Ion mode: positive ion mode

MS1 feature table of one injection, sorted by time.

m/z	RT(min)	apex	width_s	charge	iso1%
272.933	2.29	7.1e3	3	-	-
500.924	2.29	6.2e3	3	3	85
425.726	2.29	5.7e3	3	2	57
475.752	2.29	4.9e3	2	-	-
544.618	2.29	4.3e3	2	-	-
340.683	2.29	1.2e4	3	2	43
239.149	2.29	1.1e4	3	-	-
446.262	2.29	5.6e3	7	-	-
425.977	2.29	5.0e3	2	2	26
240.070	2.30	1.4e4	3	1	15
503.618	2.30	5.9e3	2	3	80
298.097	2.30	2.9e4	5	1	14
382.209	2.30	7.8e3	3	2	31
392.705	2.30	6.2e3	3	2	57
392.957	2.30	5.9e3	2	-	-
561.816	2.30	5.8e3	2	-	-
544.058	2.30	5.8e3	3	-	-
418.712	2.30	5.7e3	3	2	44
763.410	2.30	5.2e3	3	1	34
230.138	2.30	4.9e3	3	-	-
588.818	2.30	4.4e3	3	2	36
543.807	2.31	5.4e3	2	-	-
571.057	2.31	5.0e3	2	-	-
561.564	2.31	4.9e3	3	2	75
571.309	2.31	4.6e3	3	-	-
375.186	2.31	9.6e3	3	-	-
569.321	2.31	7.7e3	2	-	-
569.069	2.31	6.8e3	2	2	85
592.509	2.31	4.8e3	2	-	-
399.232	2.31	4.6e3	2	2	47
551.558	2.32	1.0e4	2	-	-
551.809	2.32	6.9e3	2	-	-
734.741	2.32	6.0e3	2	3	122
401.247	2.32	8.9e3	3	3	66
346.222	2.33	1.0e4	2	-	-
601.366	2.33	6.8e3	2	2	61
348.176	2.33	5.7e3	3	-	-
485.359	2.33	3.9e4	2	1	24
435.240	2.33	1.7e4	3	2	44
243.184	2.33	1.5e4	2	2	29
188.318	2.34	4.1e4	2	-	-
159.092	2.34	3.8e4	2	-	-
143.073	2.34	3.7e4	2	-	-
289.049	2.34	3.5e4	2	-	-
117.058	2.34	3.2e4	2	-	-
132.081	2.34	3.0e4	2	1	10
227.078	2.34	2.9e4	2	1	12
115.054	2.34	2.7e4	2	1	13
142.065	2.34	2.0e4	2	-	-
130.065	2.34	1.9e4	2	1	13
447.132	2.34	1.6e4	2	1	24
470.332	2.34	1.4e4	2	1	25
306.039	2.34	1.2e4	2	1	13
373.000	2.34	1.1e4	3	1	13
284.071	2.34	1.0e4	3	-	-
302.081	2.34	9.8e3	2	-	-
244.165	2.34	8.7e3	3	-	-
160.076	2.34	7.8e3	2	-	-
622.327	2.34	7.5e3	3	-	-
273.071	2.34	6.1e3	2	-	-
341.012	2.34	5.2e3	2	-	-
193.521	2.34	4.4e3	2	-	-
329.196	2.34	4.4e3	2	3	44
454.211	2.34	4.2e3	3	-	-
243.044	2.34	1.4e4	3	-	-
365.181	2.34	1.2e4	3	2	39
235.671	2.34	9.5e3	3	-	-
622.077	2.34	5.3e3	3	2	101
199.188	2.34	4.6e3	96	-	-
391.009	2.34	4.5e3	3	-	-
290.057	2.34	4.5e3	2	-	-
261.143	2.35	1.2e4	2	-	-
589.792	2.35	7.1e3	2	-	-
474.752	2.35	5.6e3	3	2	51
389.206	2.35	4.4e3	3	-	-
414.906	2.35	1.1e4	2	3	65
590.061	2.35	6.6e3	2	2	76
474.757	2.35	5.5e3	3	2	51
566.887	2.36	1.5e4	3	-	-
590.309	2.36	1.0e4	2	-	-
567.292	2.36	8.4e3	3	-	-
366.687	2.36	4.5e3	3	2	43
708.356	2.37	2.8e4	2	-	-
708.107	2.37	1.7e4	2	2	120
567.089	2.37	1.4e4	2	-	-
566.689	2.37	1.3e4	2	-	-
708.858	2.37	1.2e4	2	-	-
532.201	2.37	8.2e3	2	-	-
510.219	2.37	7.6e3	2	-	-
717.844	2.37	6.1e3	3	-	-
548.167	2.37	5.4e3	2	-	-
717.597	2.37	4.5e3	2	2	115
574.279	2.37	4.3e3	3	-	-
471.046	2.37	4.2e3	3	-	-
734.300	2.37	2.1e4	2	1	28
386.629	2.37	1.5e4	2	2	37
274.588	2.37	8.4e3	2	2	37
574.479	2.37	5.5e3	3	-	-
486.669	2.37	4.5e3	2	-	-
410.226	2.38	1.0e4	2	2	42
475.486	2.38	4.9e3	3	-	-
577.260	2.38	2.4e4	2	1	25
441.332	2.38	7.6e3	2	1	22
718.039	2.39	4.4e3	2	1	34
682.039	2.39	9.3e3	2	3	117
534.288	2.39	6.5e3	2	3	75
438.255	2.40	5.3e3	2	2	44
505.239	2.40	5.3e3	3	1	39
518.254	2.40	9.5e3	3	1	22
692.041	2.41	1.5e4	2	3	119
431.226	2.41	4.7e3	2	-	-
343.199	2.41	4.5e3	4	3	47
416.231	2.41	5.1e3	2	-	-
448.744	2.42	5.6e3	3	-	-
360.683	2.42	4.4e3	2	2	48
261.143	2.42	3.1e4	2	-	-
619.304	2.42	7.5e3	2	1	30
437.569	2.42	5.4e3	3	3	77
663.341	2.42	4.6e3	2	2	62
685.572	2.42	4.5e3	3	2	103
390.188	2.42	4.4e3	3	-	-
329.129	2.42	4.4e3	2	-	-
676.334	2.43	2.2e4	3	-	-
442.557	2.43	2.0e4	3	3	72
676.085	2.43	1.5e4	3	2	117
685.820	2.43	5.8e3	2	2	55
718.308	2.43	5.3e3	2	1	36
585.960	2.43	4.8e3	3	3	132
464.570	2.43	5.0e4	2	3	73
696.348	2.43	1.8e4	2	2	70
283.175	2.43	1.3e4	3	-	-
477.219	2.43	1.0e4	2	3	59
676.837	2.43	8.8e3	3	-	-
558.286	2.43	6.8e3	2	-	-
288.169	2.43	6.6e3	3	-	-
426.555	2.43	5.4e3	2	3	72
558.036	2.43	5.2e3	3	2	71
439.970	2.43	4.7e3	3	-	-
439.722	2.43	4.7e3	2	-	-
713.370	2.44	1.6e4	2	2	65
713.868	2.44	1.2e4	2	-	-
488.565	2.44	9.9e3	2	3	73
366.677	2.44	6.5e3	2	-	-
375.223	2.44	5.2e3	3	-	-
732.345	2.44	4.5e3	3	2	67
572.291	2.44	4.3e3	3	3	85
272.936	2.44	7.1e3	3	-	-
155.155	2.45	1.9e4	2	1	9
463.755	2.45	6.6e3	2	-	-
605.326	2.45	8.3e3	2	2	66
316.210	2.45	7.4e3	2	-	-
412.168	2.45	5.1e3	2	1	31
687.319	2.46	1.7e4	1	-	-
403.887	2.46	9.3e3	3	3	65
446.223	2.46	4.6e3	2	-	-
452.542	2.46	4.3e3	3	3	58
328.702	2.46	7.0e3	3	2	37
398.238	2.46	4.2e3	2	-	-
434.874	2.47	4.8e3	2	3	64
473.900	2.48	5.2e3	2	3	84
687.372	2.48	3.6e4	2	2	64
471.232	2.48	1.9e4	2	3	65
461.248	2.48	1.7e4	3	3	66
691.367	2.48	1.1e4	2	2	78
301.119	2.48	1.0e4	4	1	13
353.677	2.48	9.2e3	2	2	42
706.344	2.48	8.7e3	2	2	66
637.840	2.48	8.2e3	2	2	59
353.929	2.48	5.9e3	2	-	-
698.362	2.48	4.4e3	2	2	79
430.885	2.49	4.9e3	3	3	67
494.624	2.49	7.7e3	2	3	74
384.770	2.49	6.2e3	2	-	-
424.897	2.49	5.5e3	2	3	79
371.219	2.49	4.5e3	2	2	33
477.561	2.49	4.5e3	2	3	89
174.022	2.50	1.0e4	3	-	-
779.855	2.50	8.9e3	3	2	77
522.289	2.50	8.6e3	3	2	50
520.241	2.50	1.8e4	3	3	67
760.881	2.50	1.7e4	3	2	85
771.872	2.50	5.7e3	3	2	97
526.248	2.51	4.2e3	3	2	68
269.126	2.51	2.3e4	2	-	-
188.069	2.51	8.3e3	3	-	-
247.144	2.51	5.2e3	2	-	-
362.889	2.52	3.2e4	3	-	-
316.054	2.52	2.4e4	1	-	-
318.880	2.52	1.2e4	3	-	-
285.102	2.52	1.1e4	2	-	-
231.910	2.52	9.7e3	2	-	-
280.098	2.52	9.0e3	3	-	-
120.081	2.52	6.8e3	3	-	-
585.373	2.52	1.1e4	2	1	32
380.221	2.52	9.8e3	2	2	40
373.207	2.52	5.2e3	2	-	-
352.205	2.53	7.3e3	2	-	-
391.720	2.53	5.5e3	2	2	66
392.675	2.53	1.1e4	2	-	-
392.929	2.53	9.7e3	2	-	-
